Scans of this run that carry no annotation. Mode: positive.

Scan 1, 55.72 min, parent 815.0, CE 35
* 242.0 = 8
* 343.9 = 18
* 345.9 = 18
* 438.0 = 73
* 438.9 = 14
* 439.9 = 100
* 440.9 = 11
* 441.9 = 25
* 531.8 = 11
* 533.9 = 10

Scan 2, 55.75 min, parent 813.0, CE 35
* 343.9 = 14
* 437.9 = 100
* 439.9 = 58
* 680.1 = 13
* 680.4 = 12
* 680.7 = 33
* 736.7 = 32
* 737.3 = 87
* 788.8 = 20
* 802.7 = 36

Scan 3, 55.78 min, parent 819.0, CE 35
* 345.9 = 16
* 347.9 = 11
* 437.9 = 20
* 439.9 = 100
* 440.9 = 17
* 441.8 = 74
* 442.8 = 14
* 443.9 = 13
* 533.9 = 13
* 535.9 = 10

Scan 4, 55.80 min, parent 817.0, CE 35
* 241.9 = 10
* 345.9 = 30
* 437.8 = 35
* 438.8 = 13
* 439.9 = 100
* 440.9 = 28
* 441.8 = 68
* 442.0 = 67
* 535.9 = 11
* 621.0 = 10

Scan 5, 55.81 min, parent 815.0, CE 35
* 242.0 = 9
* 344.0 = 17
* 346.0 = 12
* 437.9 = 100
* 438.9 = 15
* 439.9 = 77
* 440.9 = 9
* 441.9 = 7
* 531.9 = 12
* 533.8 = 9

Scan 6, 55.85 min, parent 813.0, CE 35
* 437.9 = 100
* 439.8 = 49
* 531.8 = 19
* 680.8 = 53
* 736.8 = 23
* 737.3 = 96
* 737.6 = 55
* 788.8 = 23
* 789.2 = 23
* 802.8 = 32

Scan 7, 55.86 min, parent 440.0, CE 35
* 180.1 = 29
* 181.1 = 7
* 241.9 = 64
* 242.9 = 11
* 244.0 = 28
* 344.9 = 11
* 345.9 = 100
* 346.9 = 12
* 354.9 = 6
* 403.9 = 8

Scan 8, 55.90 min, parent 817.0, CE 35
* 242.1 = 7
* 343.9 = 9
* 346.0 = 15
* 438.0 = 44
* 438.9 = 8
* 439.9 = 100
* 440.9 = 15
* 441.9 = 27
* 531.9 = 6
* 534.0 = 13

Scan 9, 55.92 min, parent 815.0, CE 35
* 343.8 = 13
* 345.8 = 12
* 346.0 = 14
* 437.9 = 86
* 438.8 = 15
* 439.9 = 100
* 441.7 = 23
* 441.9 = 21
* 531.9 = 16
* 533.8 = 13

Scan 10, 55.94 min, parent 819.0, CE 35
* 345.9 = 17
* 347.9 = 12
* 349.9 = 10
* 437.9 = 13
* 439.9 = 71
* 440.9 = 21
* 441.9 = 100
* 442.9 = 23
* 443.8 = 27
* 535.9 = 13

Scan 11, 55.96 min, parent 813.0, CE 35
* 343.8 = 21
* 437.8 = 89
* 439.8 = 52
* 531.7 = 16
* 680.8 = 28
* 736.7 = 19
* 737.3 = 100
* 737.7 = 35
* 788.7 = 19
* 802.8 = 35

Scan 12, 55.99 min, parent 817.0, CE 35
* 345.8 = 14
* 437.8 = 30
* 438.0 = 27
* 438.9 = 15
* 439.9 = 100
* 440.8 = 24
* 441.0 = 23
* 441.9 = 54
* 443.8 = 9
* 533.9 = 12

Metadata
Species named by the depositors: Lotus japonicus
Acquired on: LTQ-FT (Thermo Fisher Scientific)
Sample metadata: ecotype: MG-20; tissue: stem; organism: Lotus japonicus
Project: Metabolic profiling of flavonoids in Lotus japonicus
